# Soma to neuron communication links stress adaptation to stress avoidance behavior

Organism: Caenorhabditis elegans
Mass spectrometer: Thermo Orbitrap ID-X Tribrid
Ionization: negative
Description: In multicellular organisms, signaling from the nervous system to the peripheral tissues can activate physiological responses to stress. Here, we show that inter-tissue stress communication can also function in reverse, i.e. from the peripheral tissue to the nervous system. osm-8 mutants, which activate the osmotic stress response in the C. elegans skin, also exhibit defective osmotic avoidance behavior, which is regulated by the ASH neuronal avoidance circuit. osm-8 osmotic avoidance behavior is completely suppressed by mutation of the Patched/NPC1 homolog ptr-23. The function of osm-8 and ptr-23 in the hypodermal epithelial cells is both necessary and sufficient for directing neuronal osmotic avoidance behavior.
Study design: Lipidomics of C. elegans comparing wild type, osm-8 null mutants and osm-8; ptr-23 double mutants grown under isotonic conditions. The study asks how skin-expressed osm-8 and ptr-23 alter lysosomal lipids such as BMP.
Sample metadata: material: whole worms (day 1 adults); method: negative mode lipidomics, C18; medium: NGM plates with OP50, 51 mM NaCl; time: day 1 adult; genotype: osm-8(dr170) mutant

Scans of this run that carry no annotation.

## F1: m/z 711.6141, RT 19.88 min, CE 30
m/e|I(rel)
91.9160|955
255.6721|999
299.7576|971

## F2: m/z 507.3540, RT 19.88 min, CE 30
m/e|I(rel)
59.0139|999
61.9884|770
294.8349|259
296.8780|386
308.3355|279
486.9493|243

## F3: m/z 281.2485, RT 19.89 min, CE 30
m/e|I(rel)
116.9724|13
281.2486|999

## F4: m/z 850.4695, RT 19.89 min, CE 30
m/e|I(rel)
215.9604|852
282.7086|863
547.0859|941
749.2595|999

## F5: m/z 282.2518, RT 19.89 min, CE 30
m/e|I(rel)
50.9163|60
82.9229|55
83.0502|57
282.2521|999

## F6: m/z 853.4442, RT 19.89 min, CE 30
m/e|I(rel)
109.2020|941
119.4727|999
521.1442|882

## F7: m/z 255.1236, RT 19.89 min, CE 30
m/e|I(rel)
173.0455|999

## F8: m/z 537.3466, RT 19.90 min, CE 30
m/e|I(rel)
59.0137|999
61.9883|478
63.7898|329
73.2573|304
170.3172|360
477.3283|973

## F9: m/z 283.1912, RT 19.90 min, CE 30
m/e|I(rel)
283.1990|8
283.2643|999

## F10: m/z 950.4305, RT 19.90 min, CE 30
m/e|I(rel)
156.0854|942
368.1098|827
657.1855|941
726.5818|979
743.1990|999

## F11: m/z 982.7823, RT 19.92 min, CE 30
m/e|I(rel)
253.2177|77
255.2332|72
267.1960|45
267.2330|999
268.2365|58
269.2477|297
281.2487|470
282.2540|71
283.2644|67
295.2628|191
296.2672|39
406.7825|33
622.0048|38
982.7971|538

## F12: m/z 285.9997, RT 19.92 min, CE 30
m/e|I(rel)
50.2642|157
56.8753|151
59.0138|999
68.3373|165
79.3587|167
145.0290|204
198.4926|178

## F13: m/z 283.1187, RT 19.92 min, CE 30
m/e|I(rel)
282.2512|15
283.1566|5
283.1986|7
283.2643|999

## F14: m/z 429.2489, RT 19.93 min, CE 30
m/e|I(rel)
59.0141|928
89.2056|353
110.0512|366
265.4031|343
299.4836|328
369.2839|999

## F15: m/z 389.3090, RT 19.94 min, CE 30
m/e|I(rel)
59.0139|999
369.2822|22

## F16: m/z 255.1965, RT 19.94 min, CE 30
m/e|I(rel)
173.0452|121
255.1992|999

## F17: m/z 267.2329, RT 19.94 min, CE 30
m/e|I(rel)
59.5378|67
80.0136|68
87.0087|69
90.4453|71
108.3269|83
129.2776|68
267.2326|999

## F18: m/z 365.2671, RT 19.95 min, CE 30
m/e|I(rel)
59.0138|89
127.0835|69
138.1791|66
201.0270|83
283.2276|130
283.2643|999
365.2679|157

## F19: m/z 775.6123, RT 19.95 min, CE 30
m/e|I(rel)
152.9957|102
305.2487|939
306.2538|176
319.7457|66
321.2745|59
387.2741|89
449.8920|67
715.5920|999
716.5925|216

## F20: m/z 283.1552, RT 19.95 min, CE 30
m/e|I(rel)
283.1555|5
283.1979|10
283.2643|999
283.3468|7

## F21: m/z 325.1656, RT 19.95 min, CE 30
m/e|I(rel)
99.0455|999
176.1344|969
202.9882|926

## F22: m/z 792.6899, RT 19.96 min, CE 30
m/e|I(rel)
88.0343|344
159.0856|999
193.0539|341
205.0696|360
281.2555|581
465.2552|378
776.6609|414
792.6954|692

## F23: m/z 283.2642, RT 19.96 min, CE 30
m/e|I(rel)
283.1982|9
283.2643|999
283.3466|7

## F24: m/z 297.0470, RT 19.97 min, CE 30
m/e|I(rel)
81.0766|929
121.0297|999
203.9610|838

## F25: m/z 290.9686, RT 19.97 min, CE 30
m/e|I(rel)
59.0139|160
61.9883|999
68.0643|55
77.9293|54
109.0668|66
127.0015|87

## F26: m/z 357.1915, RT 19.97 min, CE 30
m/e|I(rel)
59.0139|999
75.0783|369
87.0082|472
122.0274|377
143.0713|552
219.8080|507
297.2477|454
357.1893|599

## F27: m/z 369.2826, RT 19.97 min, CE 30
m/e|I(rel)
59.0140|268
91.1009|119
99.0088|160
141.0181|101
369.2835|999

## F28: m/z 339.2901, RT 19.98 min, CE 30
m/e|I(rel)
61.0370|120
61.9884|146
72.0095|119
153.8518|116
306.2830|133
339.2883|999

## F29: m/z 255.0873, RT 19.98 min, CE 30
m/e|I(rel)
255.1622|8
255.1996|48
255.2328|999

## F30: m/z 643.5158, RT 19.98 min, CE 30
m/e|I(rel)
70.0274|950
100.6921|928
102.9810|948
109.5943|847
150.2253|999
337.5906|940
535.1356|954

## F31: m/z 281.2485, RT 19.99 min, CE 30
m/e|I(rel)
116.9725|12
281.2487|999

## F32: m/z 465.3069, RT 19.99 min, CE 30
m/e|I(rel)
59.0138|999
98.0185|51
387.2378|48
405.2863|335

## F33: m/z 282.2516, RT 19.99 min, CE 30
m/e|I(rel)
67.0985|56
71.2187|51
182.3206|54
241.3829|60
282.2524|999

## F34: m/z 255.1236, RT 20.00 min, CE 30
m/e|I(rel)
173.0456|999
255.1238|994

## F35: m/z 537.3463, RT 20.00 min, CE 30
m/e|I(rel)
59.0139|999
127.9915|286
191.1621|284
477.3280|423

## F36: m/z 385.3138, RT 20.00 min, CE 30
m/e|I(rel)
59.0139|999
91.0220|386
354.7496|408
369.2853|865
385.3160|400

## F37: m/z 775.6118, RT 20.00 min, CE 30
m/e|I(rel)
220.1107|111
305.2485|487
306.2500|129
389.2570|229
715.6106|128
716.5965|999
717.5797|210
768.1318|117
772.8042|112

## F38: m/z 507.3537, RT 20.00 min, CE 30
m/e|I(rel)
59.0139|999
61.9884|557
123.8802|326

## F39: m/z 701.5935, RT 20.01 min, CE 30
m/e|I(rel)
141.1743|173
207.0330|181
326.0714|201
367.0845|175
641.5767|999

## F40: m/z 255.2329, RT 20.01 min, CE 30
m/e|I(rel)
173.0448|7
255.2328|999
